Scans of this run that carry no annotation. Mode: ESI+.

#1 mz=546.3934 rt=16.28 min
peak_list <- data.frame(mz = c(147.0806, 167.1021, 209.1074, 390.9259, 465.2527, 479.2616, 502.8607, 529.3721, 529.4194, 546.3977),
  intensity = c(40.6, 47.5, 46.5, 42.6, 100.0, 46.5, 43.6, 62.4, 45.6, 70.3))

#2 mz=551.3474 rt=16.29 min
peak_list <- data.frame(mz = c(139.8622, 156.0725, 215.0892, 216.0982, 287.1472, 465.2461, 509.9865, 548.6275, 549.2767, 551.3554),
  intensity = c(1.4, 1.3, 2.9, 1.3, 1.8, 1.7, 1.8, 1.3, 1.4, 100.0))

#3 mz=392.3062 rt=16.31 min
peak_list <- data.frame(mz = c(123.1186, 170.0998, 203.1863, 211.0140, 224.1357, 249.1709, 311.2432, 327.3781, 345.2249, 376.2614),
  intensity = c(65.9, 65.9, 70.8, 58.5, 57.3, 100.0, 59.8, 58.5, 64.6, 64.6))

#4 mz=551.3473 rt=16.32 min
peak_list <- data.frame(mz = c(111.0429, 156.0688, 200.0942, 215.0874, 216.0990, 306.9040, 426.2166, 485.3540, 527.9815, 551.3555),
  intensity = c(3.2, 3.3, 3.3, 3.4, 3.6, 3.5, 3.3, 3.9, 3.3, 100.0))

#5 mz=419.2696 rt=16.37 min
peak_list <- data.frame(mz = c(112.0499, 141.0488, 149.0252, 155.0735, 158.0981, 295.2254, 351.1577, 378.8294, 380.8060, 412.1254),
  intensity = c(67.6, 60.6, 62.0, 76.0, 76.0, 67.6, 67.6, 100.0, 63.4, 62.0))

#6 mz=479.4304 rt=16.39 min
peak_list <- data.frame(mz = c(125.1052, 133.9220, 226.1411, 227.1432, 330.2580, 421.3652, 422.3823, 461.4258, 462.4231, 463.4304),
  intensity = c(22.9, 16.0, 26.8, 14.4, 16.0, 37.3, 14.9, 100.0, 29.8, 16.3))

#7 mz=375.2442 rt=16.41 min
peak_list <- data.frame(mz = c(148.8137, 159.0378, 214.0169, 249.1129, 251.1621, 296.0293, 336.1764, 354.3331, 357.2841, 375.2483),
  intensity = c(9.7, 9.3, 7.9, 8.5, 10.2, 6.7, 6.4, 5.7, 6.9, 100.0))

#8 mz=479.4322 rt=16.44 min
peak_list <- data.frame(mz = c(125.1054, 225.1413, 322.3272, 421.3521, 435.2746, 461.4236, 462.4294, 463.4379, 464.4496, 479.4385),
  intensity = c(10.3, 29.1, 19.8, 22.1, 9.9, 44.5, 26.8, 29.5, 9.9, 100.0))

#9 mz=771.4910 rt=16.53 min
peak_list <- data.frame(mz = c(135.1179, 309.2380, 339.1502, 349.2715, 380.0042, 493.2763, 494.2817, 519.2985, 544.6816, 723.0322),
  intensity = c(21.3, 21.3, 18.7, 19.2, 19.2, 91.1, 28.5, 100.0, 25.1, 21.3))

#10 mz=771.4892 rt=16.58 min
peak_list <- data.frame(mz = c(135.1153, 226.9475, 293.2111, 370.1824, 493.2747, 494.2967, 520.2848, 572.7181, 767.6326, 771.5001),
  intensity = c(6.3, 9.3, 6.8, 6.2, 11.1, 6.8, 8.4, 6.4, 8.7, 100.0))

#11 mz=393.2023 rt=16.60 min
peak_list <- data.frame(mz = c(146.1047, 217.0973, 262.2273, 269.2745, 273.0896, 319.1588, 329.2358, 353.1883, 372.9028, 390.3014),
  intensity = c(42.4, 43.4, 43.4, 42.4, 49.1, 48.1, 90.6, 52.8, 50.0, 100.0))

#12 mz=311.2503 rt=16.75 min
peak_list <- data.frame(mz = c(103.0463, 149.1321, 191.1810, 272.1593, 279.1748, 292.2134, 308.2204, 309.1322, 309.2048, 309.7038),
  intensity = c(16.1, 14.3, 14.3, 21.4, 30.6, 14.0, 13.1, 18.4, 100.0, 13.1))

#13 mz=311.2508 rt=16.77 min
peak_list <- data.frame(mz = c(71.9727, 163.0210, 222.0163, 283.1263, 292.1897, 297.2501, 298.9339, 309.1298, 309.2036, 311.2549),
  intensity = c(6.5, 7.7, 6.8, 5.6, 6.5, 6.2, 6.6, 9.4, 84.4, 100.0))

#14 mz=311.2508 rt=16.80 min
peak_list <- data.frame(mz = c(55.0850, 138.1329, 200.1339, 273.1617, 285.2803, 294.2243, 296.2249, 309.1389, 309.2015, 311.2530),
  intensity = c(5.9, 8.1, 8.6, 6.6, 8.9, 7.2, 6.4, 6.6, 42.3, 100.0))

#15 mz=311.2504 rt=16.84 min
peak_list <- data.frame(mz = c(117.0879, 146.9911, 151.0387, 165.0525, 223.1236, 279.1479, 280.7864, 295.1636, 305.1494, 309.2014),
  intensity = c(9.5, 9.7, 8.5, 12.1, 8.5, 9.1, 10.9, 8.3, 7.5, 100.0))

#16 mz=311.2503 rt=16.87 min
peak_list <- data.frame(mz = c(221.1475, 254.2437, 309.2029, 311.2533),
  intensity = c(3.7, 3.6, 100.0, 59.0))

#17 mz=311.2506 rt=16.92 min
peak_list <- data.frame(mz = c(68.0642, 151.0359, 165.0560, 199.2113, 213.1677, 221.1415, 222.0191, 222.7731, 264.2744, 309.2032),
  intensity = c(4.8, 8.0, 5.3, 5.0, 5.8, 6.3, 5.3, 6.7, 4.8, 100.0))

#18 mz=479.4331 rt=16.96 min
peak_list <- data.frame(mz = c(125.1076, 217.1042, 421.3591, 424.3807, 461.4263, 462.4283, 463.4260, 477.3045, 477.3430, 479.4374),
  intensity = c(14.6, 15.3, 13.9, 9.7, 62.4, 11.2, 13.3, 13.3, 16.4, 100.0))

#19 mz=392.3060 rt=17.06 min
peak_list <- data.frame(mz = c(113.0951, 200.8212, 226.9601, 276.1960, 277.2004, 280.9297, 300.8704, 314.1676, 380.7216, 392.3039),
  intensity = c(22.1, 23.0, 24.8, 52.2, 22.5, 24.8, 22.5, 23.9, 22.5, 100.0))

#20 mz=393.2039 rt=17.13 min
peak_list <- data.frame(mz = c(151.9355, 192.1399, 204.0555, 236.1552, 288.2531, 296.1906, 335.2687, 374.2976, 391.2231, 393.2091),
  intensity = c(9.0, 8.3, 7.7, 8.8, 7.1, 9.6, 8.0, 7.2, 10.2, 100.0))

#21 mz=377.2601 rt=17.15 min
peak_list <- data.frame(mz = c(123.1151, 149.1246, 154.9357, 220.9733, 233.8908, 239.8271, 300.7359, 375.2566, 375.3156, 377.2647),
  intensity = c(12.6, 7.0, 7.5, 7.4, 6.5, 7.0, 7.0, 7.8, 13.7, 100.0))

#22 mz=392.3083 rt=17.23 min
peak_list <- data.frame(mz = c(150.0256, 178.1227, 207.1588, 216.9243, 262.1762, 263.1747, 264.1860, 356.2734, 373.0373, 392.3124),
  intensity = c(13.7, 29.5, 19.1, 14.0, 66.3, 26.3, 20.3, 14.6, 15.8, 100.0))

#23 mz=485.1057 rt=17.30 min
peak_list <- data.frame(mz = c(139.0630, 351.7119, 425.3780, 441.2975, 474.3675, 482.4545, 482.5478, 482.8163, 483.2880, 485.1122),
  intensity = c(4.1, 5.0, 3.6, 6.1, 3.5, 4.3, 4.0, 4.1, 10.4, 100.0))

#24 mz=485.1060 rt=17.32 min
peak_list <- data.frame(mz = c(167.0530, 225.1468, 227.1972, 379.3367, 465.3806, 477.7633, 482.7852, 483.2995, 483.4006, 485.1113),
  intensity = c(1.8, 1.9, 1.7, 2.0, 2.9, 1.9, 1.8, 2.6, 2.3, 100.0))

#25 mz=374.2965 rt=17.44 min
peak_list <- data.frame(mz = c(175.1309, 184.8957, 195.1199, 238.9066, 294.7946, 305.1685, 313.2304, 318.1956, 354.1687, 372.1650),
  intensity = c(83.9, 64.7, 70.6, 64.7, 80.9, 73.5, 61.8, 60.3, 61.8, 100.0))

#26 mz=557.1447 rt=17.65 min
peak_list <- data.frame(mz = c(289.1051, 322.1022, 400.1685, 471.3683, 524.3526, 554.4372, 554.5593, 554.8694, 555.1758, 555.3369),
  intensity = c(48.5, 47.5, 47.5, 48.5, 52.5, 50.5, 48.5, 55.4, 70.3, 100.0))

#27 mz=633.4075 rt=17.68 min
peak_list <- data.frame(mz = c(90.9726, 158.9596, 226.9519, 294.9247, 321.3278, 362.9349, 430.9067, 566.9412, 631.4279, 631.4661),
  intensity = c(27.8, 50.8, 100.0, 26.2, 28.3, 26.2, 33.1, 29.9, 28.9, 34.2))

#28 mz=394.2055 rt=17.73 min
peak_list <- data.frame(mz = c(159.1159, 249.1667, 291.9788, 310.2926, 317.2910, 337.1373, 339.1576, 360.3422, 363.1776, 366.0241),
  intensity = c(77.4, 81.1, 86.8, 77.4, 79.2, 75.5, 100.0, 79.2, 81.1, 83.0))

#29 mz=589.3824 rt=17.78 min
peak_list <- data.frame(mz = c(145.1007, 173.0739, 217.0943, 244.1186, 308.8953, 320.1870, 506.0123, 544.3938, 587.4927, 589.3908),
  intensity = c(10.1, 23.8, 9.1, 12.1, 11.1, 8.9, 9.9, 10.5, 18.2, 100.0))

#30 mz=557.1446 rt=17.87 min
peak_list <- data.frame(mz = c(117.9662, 226.0438, 354.9444, 520.8037, 525.3603, 546.1317, 553.3696, 554.3552, 555.3432, 557.1517),
  intensity = c(2.4, 2.5, 2.4, 2.6, 2.6, 2.5, 2.4, 4.9, 7.3, 100.0))

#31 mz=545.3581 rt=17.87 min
peak_list <- data.frame(mz = c(150.1278, 319.2295, 500.3597, 502.3429, 504.1378, 523.1136, 536.3569, 542.4123, 543.1184, 545.3641),
  intensity = c(7.9, 8.3, 12.4, 7.9, 8.9, 7.9, 8.3, 7.9, 16.7, 100.0))

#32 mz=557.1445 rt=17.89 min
peak_list <- data.frame(mz = c(307.0684, 331.1813, 339.1392, 368.7669, 545.2205, 546.2294, 553.6647, 554.3019, 555.3866, 557.1512),
  intensity = c(3.3, 3.5, 3.6, 2.8, 3.2, 3.3, 2.9, 3.0, 2.7, 100.0))

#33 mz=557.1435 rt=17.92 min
peak_list <- data.frame(mz = c(366.2106, 404.4561, 419.1900, 473.3929, 502.5259, 540.3840, 554.1097, 555.1785, 555.5115, 557.1495),
  intensity = c(5.5, 4.3, 4.7, 4.4, 4.6, 4.4, 4.8, 5.3, 4.3, 100.0))

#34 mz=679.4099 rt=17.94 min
peak_list <- data.frame(mz = c(146.1166, 184.0749, 274.8783, 327.0399, 357.2281, 467.2208, 548.7491, 639.0272, 677.4324, 679.4161),
  intensity = c(4.6, 4.6, 4.5, 4.8, 4.6, 4.3, 5.0, 4.4, 7.9, 100.0))

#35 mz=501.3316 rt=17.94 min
peak_list <- data.frame(mz = c(121.0647, 158.9657, 187.9966, 226.9508, 294.9356, 373.3563, 437.2400, 454.3101, 499.3778, 501.3373),
  intensity = c(9.3, 16.0, 8.9, 22.9, 8.4, 8.8, 11.0, 8.6, 18.6, 100.0))

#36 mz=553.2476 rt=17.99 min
peak_list <- data.frame(mz = c(196.1218, 223.0580, 232.9754, 242.1629, 299.1962, 391.2872, 410.9579, 537.0155, 550.6279, 551.0162),
  intensity = c(52.6, 72.1, 39.0, 44.1, 61.9, 42.4, 39.0, 39.0, 100.0, 50.0))

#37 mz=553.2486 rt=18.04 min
peak_list <- data.frame(mz = c(223.1621, 299.1941, 300.2056, 419.1673, 431.0490, 456.4032, 462.4482, 522.4396, 550.6212, 553.2524),
  intensity = c(6.3, 8.9, 7.3, 7.1, 6.3, 5.7, 6.1, 6.1, 13.9, 100.0))

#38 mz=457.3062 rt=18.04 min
peak_list <- data.frame(mz = c(99.0648, 219.2075, 228.0800, 253.8504, 315.2239, 351.2303, 412.3141, 455.3124, 455.4271, 457.3089),
  intensity = c(6.3, 8.1, 7.6, 6.6, 7.2, 7.8, 6.6, 42.1, 6.6, 100.0))

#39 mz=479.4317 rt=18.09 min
peak_list <- data.frame(mz = c(225.1362, 354.7385, 355.2223, 421.3610, 425.3621, 446.2827, 461.4249, 462.4344, 477.3074, 479.4349),
  intensity = c(16.1, 11.5, 19.1, 25.9, 10.1, 10.9, 37.0, 24.9, 10.5, 100.0))

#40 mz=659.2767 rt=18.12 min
peak_list <- data.frame(mz = c(109.0970, 267.2662, 329.2537, 350.1835, 391.1503, 396.4428, 457.8551, 517.4573, 573.3616, 656.9317),
  intensity = c(81.8, 94.5, 89.1, 81.8, 83.7, 83.7, 78.2, 81.8, 83.7, 100.0))

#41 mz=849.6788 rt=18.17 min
peak_list <- data.frame(mz = c(217.0978, 226.9537, 268.8496, 421.2665, 436.3393, 436.4214, 437.3416, 438.3430, 455.3326, 659.2695),
  intensity = c(11.0, 16.0, 10.4, 13.4, 100.0, 11.2, 33.9, 18.1, 10.8, 11.2))

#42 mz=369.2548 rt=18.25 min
peak_list <- data.frame(mz = c(191.8720, 193.2004, 256.8558, 305.1516, 325.2065, 326.2058, 334.2884, 355.1050, 357.0053, 358.2437),
  intensity = c(80.5, 57.1, 61.0, 77.9, 77.9, 100.0, 71.5, 66.2, 57.1, 68.9))

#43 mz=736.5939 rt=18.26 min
peak_list <- data.frame(mz = c(226.9477, 236.1478, 430.9123, 474.3677, 474.3977, 600.4878, 665.4050, 701.9346, 734.5918, 736.6013),
  intensity = c(45.6, 32.9, 44.3, 34.8, 42.4, 35.5, 34.8, 34.8, 33.6, 100.0))

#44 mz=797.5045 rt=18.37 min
peak_list <- data.frame(mz = c(163.1224, 215.1452, 226.9491, 241.0091, 270.8438, 321.8661, 413.1599, 508.7013, 519.2861, 520.2888),
  intensity = c(17.2, 17.5, 15.4, 15.7, 16.6, 16.6, 16.9, 17.5, 100.0, 40.7))

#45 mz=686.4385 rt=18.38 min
peak_list <- data.frame(mz = c(122.0959, 174.9358, 226.9456, 362.9237, 373.1673, 422.3127, 683.9491, 684.4716, 684.9384, 686.4444),
  intensity = c(9.3, 8.9, 9.1, 18.1, 10.3, 9.1, 19.3, 19.1, 9.7, 100.0))

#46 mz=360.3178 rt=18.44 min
peak_list <- data.frame(mz = c(158.9608, 226.9468, 247.2003, 301.1398, 324.3311, 340.3273, 358.3683, 360.3214),
  intensity = c(6.5, 3.5, 3.9, 4.7, 3.4, 4.5, 3.7, 100.0))

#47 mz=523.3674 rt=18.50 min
peak_list <- data.frame(mz = c(98.9816, 141.0179, 173.0744, 182.1238, 217.0910, 505.4565, 520.4536, 521.2803, 521.3757, 523.3716),
  intensity = c(7.2, 6.2, 8.7, 6.2, 6.2, 7.7, 6.5, 6.5, 8.6, 100.0))

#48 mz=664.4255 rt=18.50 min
peak_list <- data.frame(mz = c(213.9616, 217.1057, 325.2036, 325.2661, 360.3218, 646.9853, 661.4508, 661.4864, 662.4591, 664.4355),
  intensity = c(11.7, 14.9, 24.9, 11.3, 14.0, 11.9, 13.4, 13.2, 16.2, 100.0))

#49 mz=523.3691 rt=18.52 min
peak_list <- data.frame(mz = c(180.1951, 197.9743, 383.3479, 405.3263, 438.4111, 463.3528, 504.4460, 519.5007, 521.3925, 523.3740),
  intensity = c(6.0, 5.5, 5.2, 5.4, 6.3, 6.6, 5.9, 5.5, 6.0, 100.0))

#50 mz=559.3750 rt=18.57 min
peak_list <- data.frame(mz = c(134.1134, 216.9271, 217.1001, 271.1293, 293.2931, 391.3195, 449.1703, 496.3212, 517.3208, 559.3812),
  intensity = c(11.1, 12.6, 11.8, 10.9, 10.9, 11.1, 12.0, 11.3, 22.3, 100.0))

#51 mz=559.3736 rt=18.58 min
peak_list <- data.frame(mz = c(137.1104, 189.9064, 217.1032, 372.9721, 427.3061, 467.1265, 517.3270, 557.4229, 557.4719, 559.3801),
  intensity = c(3.9, 4.8, 4.7, 4.4, 3.9, 3.9, 8.0, 5.0, 4.9, 100.0))

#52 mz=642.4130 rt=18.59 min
peak_list <- data.frame(mz = c(301.0750, 301.1494, 302.1469, 304.1425, 360.3154, 361.3254, 373.3105, 487.4403, 639.4880, 642.4222),
  intensity = c(8.6, 9.7, 11.8, 8.6, 14.2, 9.0, 9.3, 9.7, 12.8, 100.0))

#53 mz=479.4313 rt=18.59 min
peak_list <- data.frame(mz = c(125.1049, 125.1412, 190.0299, 225.1421, 321.3180, 421.3636, 423.3608, 461.4298, 462.4251, 476.3732),
  intensity = c(22.3, 18.7, 16.8, 25.9, 35.0, 28.1, 16.3, 100.0, 23.1, 17.4))

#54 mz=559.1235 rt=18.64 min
peak_list <- data.frame(mz = c(180.1844, 192.0985, 352.1413, 363.9363, 430.1160, 517.1581, 525.8348, 557.1497, 557.4156, 559.1312),
  intensity = c(1.7, 1.7, 1.9, 1.7, 1.7, 1.7, 1.7, 2.0, 4.1, 100.0))

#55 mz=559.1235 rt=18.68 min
peak_list <- data.frame(mz = c(167.1484, 173.1270, 216.9183, 251.8727, 385.2328, 407.6929, 408.8954, 518.1366, 535.9746, 545.5134),
  intensity = c(57.5, 60.0, 100.0, 67.5, 82.5, 65.0, 56.2, 56.2, 66.2, 77.5))

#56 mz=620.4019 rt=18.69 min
peak_list <- data.frame(mz = c(133.0840, 276.1866, 302.9459, 481.3641, 617.1141, 617.4262, 617.9613, 618.1635, 618.4261, 620.4080),
  intensity = c(6.0, 5.9, 5.5, 5.5, 6.0, 6.0, 5.8, 8.1, 11.0, 100.0))

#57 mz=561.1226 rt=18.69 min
peak_list <- data.frame(mz = c(149.1370, 174.0763, 210.1362, 296.8178, 423.9100, 520.9993, 559.1331, 559.3041, 559.3817, 561.1273),
  intensity = c(8.4, 6.3, 7.2, 6.8, 6.4, 6.7, 100.0, 11.0, 58.8, 20.8))

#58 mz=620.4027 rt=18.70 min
peak_list <- data.frame(mz = c(283.1133, 401.9403, 483.3319, 608.8674, 609.9385, 617.1236, 617.4175, 617.9276, 618.1222, 620.4105),
  intensity = c(3.5, 5.3, 3.8, 3.6, 3.8, 4.0, 5.4, 5.1, 5.7, 100.0))

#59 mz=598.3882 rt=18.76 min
peak_list <- data.frame(mz = c(158.9678, 173.0800, 210.9997, 226.9466, 402.2976, 562.3628, 578.0176, 595.3535, 595.4939, 596.3150),
  intensity = c(71.2, 67.1, 76.7, 100.0, 79.4, 67.1, 94.5, 84.9, 76.7, 72.6))

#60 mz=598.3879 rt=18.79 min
peak_list <- data.frame(mz = c(199.1164, 221.1872, 244.1875, 362.9300, 388.2632, 441.6858, 594.2913, 595.2695, 595.9155, 596.3718),
  intensity = c(62.3, 62.3, 93.5, 87.1, 76.7, 87.1, 81.8, 65.0, 100.0, 80.5))

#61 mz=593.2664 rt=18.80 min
peak_list <- data.frame(mz = c(173.0775, 217.1072, 404.9094, 492.2577, 533.2559, 534.2441, 535.2414, 590.4180, 591.3628, 591.4806),
  intensity = c(53.7, 35.7, 37.1, 39.1, 100.0, 56.9, 35.7, 39.7, 36.4, 49.7))

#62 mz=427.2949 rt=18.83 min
peak_list <- data.frame(mz = c(158.9606, 226.9505, 291.1364, 294.9524, 343.3016, 346.1285, 357.1414, 385.1825, 392.1118, 425.3305),
  intensity = c(28.3, 100.0, 17.6, 18.6, 19.0, 19.0, 36.6, 17.2, 16.5, 29.0))

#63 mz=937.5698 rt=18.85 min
peak_list <- data.frame(mz = c(226.9519, 265.9890, 362.9324, 453.8393, 634.8836, 657.3394, 683.3206, 684.3771, 805.1429, 937.5821),
  intensity = c(28.4, 14.1, 12.0, 9.2, 11.0, 14.3, 10.3, 10.8, 9.8, 100.0))

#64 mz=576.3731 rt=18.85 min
peak_list <- data.frame(mz = c(142.0386, 173.0747, 226.9469, 301.2232, 302.2916, 371.1532, 492.4004, 571.5472, 573.3979, 574.4318),
  intensity = c(39.4, 56.1, 62.2, 41.7, 37.9, 53.0, 36.4, 41.7, 100.0, 42.4))

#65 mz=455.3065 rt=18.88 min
peak_list <- data.frame(mz = c(206.0531, 259.1097, 290.0599, 331.1700, 366.1148, 452.2795, 453.2047, 453.2747, 453.3537, 453.7664),
  intensity = c(51.9, 51.9, 46.8, 77.2, 69.6, 57.0, 100.0, 91.2, 72.1, 63.3))

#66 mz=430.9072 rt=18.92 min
peak_list <- data.frame(mz = c(149.0184, 158.9651, 226.9512, 227.9496, 266.1447, 273.9551, 311.2995, 362.9315, 428.3031, 429.3067),
  intensity = c(16.8, 18.5, 100.0, 11.9, 10.3, 10.9, 13.2, 25.6, 26.8, 21.2))

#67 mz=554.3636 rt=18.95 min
peak_list <- data.frame(mz = c(171.1394, 173.0808, 226.9570, 269.2409, 270.2903, 301.2074, 441.3240, 518.3165, 519.8311, 554.3695),
  intensity = c(8.5, 21.4, 9.8, 8.4, 11.0, 8.9, 9.4, 10.5, 8.5, 100.0))

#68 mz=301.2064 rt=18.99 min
peak_list <- data.frame(mz = c(80.1008, 119.0517, 139.8576, 163.1836, 205.9876, 212.2244, 263.2401, 283.1642, 283.3103, 301.2109),
  intensity = c(5.4, 5.6, 6.7, 5.2, 6.1, 4.9, 5.6, 4.9, 5.2, 100.0))

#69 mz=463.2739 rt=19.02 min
peak_list <- data.frame(mz = c(129.9875, 158.9613, 173.0747, 355.2194, 363.1360, 393.2126, 394.1517, 417.2691, 461.3176, 463.2800),
  intensity = c(8.7, 8.9, 12.9, 25.0, 9.1, 18.0, 13.6, 8.7, 14.0, 100.0))

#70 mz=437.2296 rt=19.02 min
peak_list <- data.frame(mz = c(49.0094, 156.9766, 169.1978, 217.1032, 218.1072, 301.2073, 344.9147, 357.3508, 375.8025, 437.2337),
  intensity = c(8.1, 7.7, 8.9, 11.2, 11.7, 14.1, 7.7, 8.6, 8.1, 100.0))

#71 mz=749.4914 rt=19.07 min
peak_list <- data.frame(mz = c(158.9617, 203.0478, 226.9541, 272.0121, 333.1735, 613.4977, 709.3729, 710.3865, 736.8154, 749.5005),
  intensity = c(13.3, 8.2, 12.6, 9.2, 7.9, 7.9, 27.2, 18.3, 9.7, 100.0))

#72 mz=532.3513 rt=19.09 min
peak_list <- data.frame(mz = c(226.9512, 387.2430, 471.9561, 496.7954, 505.2645, 506.9122, 516.2488, 529.3674, 530.3646, 532.3577),
  intensity = c(7.3, 4.9, 4.7, 5.0, 5.4, 5.1, 10.7, 7.1, 5.2, 100.0))

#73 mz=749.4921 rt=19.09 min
peak_list <- data.frame(mz = c(192.1040, 226.9474, 319.3041, 329.2390, 526.7023, 693.3196, 709.3829, 710.3907, 738.8680, 749.4990),
  intensity = c(8.0, 9.5, 8.1, 11.3, 8.2, 8.9, 19.0, 8.5, 9.9, 100.0))

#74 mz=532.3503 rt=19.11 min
peak_list <- data.frame(mz = c(126.8991, 226.9515, 268.1903, 330.7315, 492.0766, 515.2507, 516.2601, 529.3677, 530.3552, 532.3579),
  intensity = c(4.6, 6.4, 4.0, 4.0, 4.6, 5.9, 5.7, 4.5, 4.7, 100.0))

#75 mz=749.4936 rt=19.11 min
peak_list <- data.frame(mz = c(183.0945, 226.9471, 335.1440, 369.1980, 413.2676, 455.2935, 581.0778, 709.3797, 710.3804, 749.4944),
  intensity = c(10.0, 14.2, 9.4, 13.8, 14.2, 11.7, 9.4, 30.8, 11.4, 100.0))

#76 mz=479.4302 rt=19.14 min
peak_list <- data.frame(mz = c(138.0650, 321.3249, 349.3086, 421.3564, 441.2871, 441.3033, 442.2119, 461.4287, 462.4312, 479.4373),
  intensity = c(11.3, 18.6, 11.9, 19.2, 13.7, 11.7, 12.1, 43.3, 25.2, 100.0))

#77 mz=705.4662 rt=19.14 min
peak_list <- data.frame(mz = c(158.9648, 174.9334, 226.8225, 226.9501, 361.7905, 362.9218, 430.9141, 566.8964, 641.4442, 705.4734),
  intensity = c(22.8, 8.5, 10.3, 26.9, 8.0, 20.4, 29.3, 10.9, 8.6, 100.0))

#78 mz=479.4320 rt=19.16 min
peak_list <- data.frame(mz = c(321.3262, 371.1678, 421.3497, 441.2990, 461.4315, 462.4330, 463.4191, 477.2227, 477.3446, 477.4117),
  intensity = c(70.1, 44.0, 52.9, 37.7, 100.0, 53.4, 38.2, 38.7, 50.3, 42.4))

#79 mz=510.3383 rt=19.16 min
peak_list <- data.frame(mz = c(133.0898, 310.9244, 441.2972, 474.2905, 493.2449, 507.3049, 507.4081, 507.7829, 508.5449, 510.3452),
  intensity = c(17.8, 12.4, 21.3, 10.1, 11.4, 12.6, 11.8, 12.4, 10.7, 100.0))

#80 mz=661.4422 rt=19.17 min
peak_list <- data.frame(mz = c(184.2335, 217.1033, 218.1015, 228.8087, 261.1313, 362.9277, 437.1877, 532.8604, 552.1586, 661.4500),
  intensity = c(8.0, 9.2, 8.9, 8.3, 13.2, 8.2, 9.2, 9.2, 9.4, 100.0))

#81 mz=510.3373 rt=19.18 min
peak_list <- data.frame(mz = c(141.9677, 142.9393, 161.8290, 166.0901, 177.1440, 306.8992, 313.3084, 441.3022, 444.1485, 508.3674),
  intensity = c(94.4, 66.2, 64.8, 63.4, 66.2, 60.6, 57.7, 100.0, 57.7, 61.9))

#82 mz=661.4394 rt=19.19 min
peak_list <- data.frame(mz = c(217.0975, 226.9519, 329.2361, 472.4112, 575.4660, 624.2170, 658.4485, 658.9440, 659.4601, 659.6371),
  intensity = c(95.1, 78.7, 85.3, 88.5, 90.2, 91.8, 86.9, 100.0, 96.7, 98.4))

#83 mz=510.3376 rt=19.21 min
peak_list <- data.frame(mz = c(371.1472, 425.3075, 441.2904, 441.3264, 470.3272, 485.3273, 490.4754, 499.3486, 508.5319, 510.3427),
  intensity = c(4.7, 4.8, 7.4, 5.6, 4.9, 4.7, 4.7, 4.9, 18.4, 100.0))

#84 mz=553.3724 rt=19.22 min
peak_list <- data.frame(mz = c(199.1772, 217.1025, 226.9585, 265.9491, 268.1969, 277.2189, 352.9329, 417.2150, 485.2484, 553.3798),
  intensity = c(8.3, 7.9, 11.8, 8.1, 8.1, 10.9, 8.1, 9.8, 10.5, 100.0))

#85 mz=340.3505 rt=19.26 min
peak_list <- data.frame(mz = c(102.0929, 186.1863, 239.1622, 245.8507, 270.2714, 285.2905, 301.1438, 323.2465, 338.3330, 340.3550),
  intensity = c(6.4, 6.3, 6.8, 7.1, 7.6, 6.4, 7.6, 10.1, 12.2, 100.0))

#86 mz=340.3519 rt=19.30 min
peak_list <- data.frame(mz = c(116.1078, 137.0913, 171.2124, 185.1120, 237.2296, 245.9688, 256.2597, 298.1114, 338.3393, 340.3556),
  intensity = c(10.7, 7.0, 5.6, 7.1, 6.4, 6.7, 6.4, 5.6, 6.8, 100.0))

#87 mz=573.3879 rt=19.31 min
peak_list <- data.frame(mz = c(220.9555, 265.9625, 274.1128, 300.9671, 461.7208, 471.3547, 507.1266, 569.8677, 570.7137, 573.3937),
  intensity = c(8.9, 10.0, 9.1, 8.9, 9.1, 10.0, 12.3, 8.4, 9.3, 100.0))

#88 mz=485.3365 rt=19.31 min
peak_list <- data.frame(mz = c(216.9238, 278.2008, 351.1854, 385.2261, 442.3123, 470.2621, 482.2938, 482.4337, 483.3769, 485.3364),
  intensity = c(17.9, 17.9, 15.9, 18.6, 18.2, 19.3, 30.4, 16.9, 69.9, 100.0))

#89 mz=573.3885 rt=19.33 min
peak_list <- data.frame(mz = c(97.9685, 128.9525, 177.9606, 226.9444, 407.9665, 421.2382, 507.1365, 527.3951, 571.4052, 573.3942),
  intensity = c(6.5, 6.0, 6.0, 8.7, 5.7, 6.0, 5.7, 8.6, 8.0, 100.0))

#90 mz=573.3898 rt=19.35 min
peak_list <- data.frame(mz = c(158.9618, 226.9493, 236.1408, 372.1649, 379.3796, 430.9173, 437.2369, 540.3145, 571.5327, 573.3925),
  intensity = c(7.5, 9.7, 20.3, 12.0, 7.0, 6.6, 7.6, 7.3, 8.9, 100.0))

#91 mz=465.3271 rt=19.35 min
peak_list <- data.frame(mz = c(226.9481, 251.0810, 351.2195, 362.9233, 363.2034, 365.7498, 421.4220, 462.3279, 463.3336, 465.3329),
  intensity = c(17.4, 29.7, 12.2, 12.5, 14.8, 10.9, 10.9, 20.9, 34.2, 100.0))

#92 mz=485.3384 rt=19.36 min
peak_list <- data.frame(mz = c(385.2387, 388.3680, 441.2927, 442.3000, 447.3202, 447.4128, 482.4562, 482.8003, 483.3742, 485.3452),
  intensity = c(43.0, 33.5, 71.5, 49.4, 34.8, 36.7, 34.2, 44.3, 66.5, 100.0))

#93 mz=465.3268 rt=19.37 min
peak_list <- data.frame(mz = c(146.0877, 223.0874, 239.0746, 251.0755, 252.0875, 318.1424, 363.1947, 462.3202, 463.3299, 465.3332),
  intensity = c(9.6, 13.0, 15.7, 35.8, 11.4, 9.6, 10.1, 18.6, 42.3, 100.0))

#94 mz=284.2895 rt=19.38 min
peak_list <- data.frame(mz = c(109.9197, 116.1091, 130.9651, 185.0961, 203.1694, 218.1042, 221.1778, 223.1684, 239.1591, 248.2407),
  intensity = c(66.2, 64.7, 69.1, 91.2, 100.0, 66.2, 80.9, 70.6, 72.0, 60.3))

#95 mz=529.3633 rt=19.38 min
peak_list <- data.frame(mz = c(173.0726, 307.9131, 329.2392, 384.7993, 393.1446, 465.3392, 483.3578, 491.3630, 527.4338, 529.3690),
  intensity = c(6.1, 6.1, 7.8, 5.9, 7.4, 10.4, 6.3, 7.0, 6.7, 100.0))

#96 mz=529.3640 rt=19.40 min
peak_list <- data.frame(mz = c(158.8803, 226.9433, 291.1467, 327.2228, 393.2124, 395.2278, 441.3218, 465.3413, 526.2808, 529.3695),
  intensity = c(8.5, 23.9, 6.9, 7.4, 7.8, 9.6, 8.2, 8.8, 8.4, 100.0))

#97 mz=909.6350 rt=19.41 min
peak_list <- data.frame(mz = c(226.9501, 362.9245, 401.9431, 498.8931, 566.9059, 634.8721, 702.8767, 905.8013, 907.7645, 909.6470),
  intensity = c(25.6, 18.2, 11.1, 16.8, 11.4, 16.0, 16.5, 11.1, 13.2, 100.0))

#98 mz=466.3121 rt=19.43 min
peak_list <- data.frame(mz = c(132.0152, 251.0826, 252.0944, 365.2037, 369.8119, 390.1439, 423.3222, 427.2835, 463.3257, 464.3354),
  intensity = c(64.4, 61.1, 100.0, 97.8, 60.0, 67.8, 88.9, 75.6, 80.0, 61.1))

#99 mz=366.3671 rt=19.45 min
peak_list <- data.frame(mz = c(111.1144, 137.1358, 163.1481, 261.7890, 282.2795, 325.1350, 331.3361, 349.3479, 350.3457, 366.3701),
  intensity = c(18.2, 16.0, 14.8, 11.7, 15.2, 16.4, 21.5, 27.5, 20.6, 100.0))

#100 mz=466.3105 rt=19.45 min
peak_list <- data.frame(mz = c(175.1520, 216.9241, 251.0819, 351.2025, 463.3115, 463.3392, 464.3305, 464.3752, 464.4499, 466.3167),
  intensity = c(5.5, 5.5, 7.2, 10.4, 11.6, 9.6, 14.8, 5.5, 7.7, 100.0))

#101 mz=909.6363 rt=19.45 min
peak_list <- data.frame(mz = c(158.9611, 226.9505, 336.9290, 362.9367, 394.2226, 441.2934, 587.4055, 702.8581, 880.6776, 909.6468),
  intensity = c(7.6, 25.1, 5.9, 8.6, 5.9, 10.0, 5.5, 9.6, 5.5, 100.0))

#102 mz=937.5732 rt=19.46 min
peak_list <- data.frame(mz = c(226.9530, 228.9589, 265.9530, 306.2737, 418.9945, 430.9237, 505.3766, 566.9077, 659.3626, 937.5794),
  intensity = c(36.6, 10.1, 9.9, 10.1, 9.7, 11.8, 9.9, 14.1, 14.7, 100.0))

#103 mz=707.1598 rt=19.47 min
peak_list <- data.frame(mz = c(173.0795, 226.9519, 261.1158, 295.7209, 336.9465, 380.2245, 687.6432, 689.6445, 705.4742, 707.1650),
  intensity = c(4.0, 13.8, 4.0, 3.8, 4.0, 4.0, 4.3, 3.9, 15.6, 100.0))

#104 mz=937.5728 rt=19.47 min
peak_list <- data.frame(mz = c(226.9520, 265.9695, 441.2920, 659.3469, 663.3581, 775.4872, 816.7544, 865.5867, 935.5554, 937.5797),
  intensity = c(20.4, 6.2, 8.7, 8.6, 5.9, 6.1, 5.9, 7.0, 6.8, 100.0))

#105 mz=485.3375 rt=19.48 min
peak_list <- data.frame(mz = c(268.2133, 343.1639, 439.3111, 441.2955, 442.2955, 468.3044, 482.2548, 483.2907, 483.3770, 485.3440),
  intensity = c(11.0, 10.1, 9.2, 36.9, 18.9, 11.7, 9.5, 17.4, 29.0, 100.0))

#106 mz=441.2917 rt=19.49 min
peak_list <- data.frame(mz = c(137.0310, 234.9760, 238.9037, 315.1684, 371.1554, 373.1656, 395.1519, 438.2372, 439.2328, 439.3721),
  intensity = c(27.3, 26.3, 33.0, 28.2, 37.3, 29.7, 24.9, 100.0, 28.2, 43.1))

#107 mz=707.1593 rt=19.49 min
peak_list <- data.frame(mz = c(136.0595, 226.9501, 339.2762, 573.7953, 636.4637, 688.6428, 705.1402, 705.4727, 705.6077, 707.1690),
  intensity = c(4.1, 4.1, 4.8, 2.9, 3.7, 3.6, 2.8, 6.2, 3.9, 100.0))

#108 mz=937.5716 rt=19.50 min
peak_list <- data.frame(mz = c(226.9566, 659.3565, 660.3488, 681.3393, 775.5313, 776.5535, 866.6358, 868.6226, 934.7331, 937.5838),
  intensity = c(8.2, 14.7, 14.8, 13.6, 8.2, 8.2, 6.7, 6.7, 6.5, 100.0))

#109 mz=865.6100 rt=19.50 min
peak_list <- data.frame(mz = c(133.8507, 158.9653, 226.9506, 265.9620, 273.0499, 298.9098, 442.3065, 443.2087, 795.6099, 865.6189),
  intensity = c(9.5, 15.7, 11.5, 10.4, 9.0, 9.2, 8.8, 11.2, 8.8, 100.0))

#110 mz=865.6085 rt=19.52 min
peak_list <- data.frame(mz = c(217.1034, 226.9492, 251.1629, 265.9732, 362.9246, 441.2981, 442.3005, 566.8879, 587.3991, 862.4655),
  intensity = c(87.3, 100.0, 40.8, 52.1, 68.3, 50.0, 58.5, 47.9, 58.5, 44.4))

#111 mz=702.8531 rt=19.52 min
peak_list <- data.frame(mz = c(136.0173, 158.9626, 226.9507, 356.0730, 362.9300, 363.2498, 363.9296, 430.9126, 566.8990, 672.9302),
  intensity = c(33.7, 59.3, 100.0, 39.2, 76.4, 65.8, 38.7, 86.9, 36.7, 39.7))

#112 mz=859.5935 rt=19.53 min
peak_list <- data.frame(mz = c(158.9637, 226.9486, 265.9612, 294.9662, 441.2964, 442.2983, 443.2010, 443.3034, 857.6629, 857.7831),
  intensity = c(18.0, 50.9, 13.1, 11.6, 100.0, 28.5, 10.5, 11.4, 12.2, 10.7))

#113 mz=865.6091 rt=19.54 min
peak_list <- data.frame(mz = c(150.1327, 200.1367, 217.1043, 226.9461, 315.1672, 431.2892, 441.2982, 587.3785, 861.5007, 865.6179),
  intensity = c(6.3, 4.9, 6.8, 6.0, 5.7, 5.3, 17.4, 7.7, 8.1, 100.0))

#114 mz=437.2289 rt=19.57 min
peak_list <- data.frame(mz = c(151.0171, 335.3019, 339.3375, 358.3631, 372.1674, 373.1759, 379.3259, 421.3527, 435.2655, 437.2331),
  intensity = c(8.5, 8.0, 11.9, 8.9, 14.9, 8.7, 7.1, 16.7, 10.1, 100.0))

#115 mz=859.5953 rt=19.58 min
peak_list <- data.frame(mz = c(198.0839, 226.9480, 265.9559, 357.1382, 371.1677, 374.0030, 441.2953, 442.2988, 551.1954, 851.5154),
  intensity = c(6.5, 15.8, 7.5, 6.5, 11.2, 6.1, 100.0, 36.5, 6.7, 7.0))

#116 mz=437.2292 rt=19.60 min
peak_list <- data.frame(mz = c(133.1010, 223.2163, 339.3450, 341.8648, 369.2339, 371.1549, 373.2490, 419.3699, 435.3097, 435.3471),
  intensity = c(60.0, 85.9, 54.1, 57.7, 60.0, 100.0, 64.7, 55.3, 62.4, 64.7))

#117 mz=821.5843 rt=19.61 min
peak_list <- data.frame(mz = c(158.9583, 226.9505, 270.9730, 282.9953, 354.8504, 472.9293, 566.8833, 818.5310, 819.5495, 821.5942),
  intensity = c(4.9, 12.0, 8.9, 5.5, 5.0, 5.1, 5.6, 5.7, 5.1, 100.0))

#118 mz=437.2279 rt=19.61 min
peak_list <- data.frame(mz = c(226.9753, 273.2667, 357.1826, 357.3514, 371.1631, 379.3484, 382.3275, 421.3616, 435.3104, 437.2326),
  intensity = c(8.5, 10.3, 7.9, 13.6, 17.5, 8.4, 8.9, 10.8, 7.5, 100.0))

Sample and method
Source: Peltigera hymenina (lichen)
Instrument: maXis
Extract: 50:50 acetonitrile/water
Material: lichen surface scrape
Method: UHPLC C18, Maxis Q-TOF, positive ESI
Dataset: Peltigera sp Lichen Average Surface Scrape
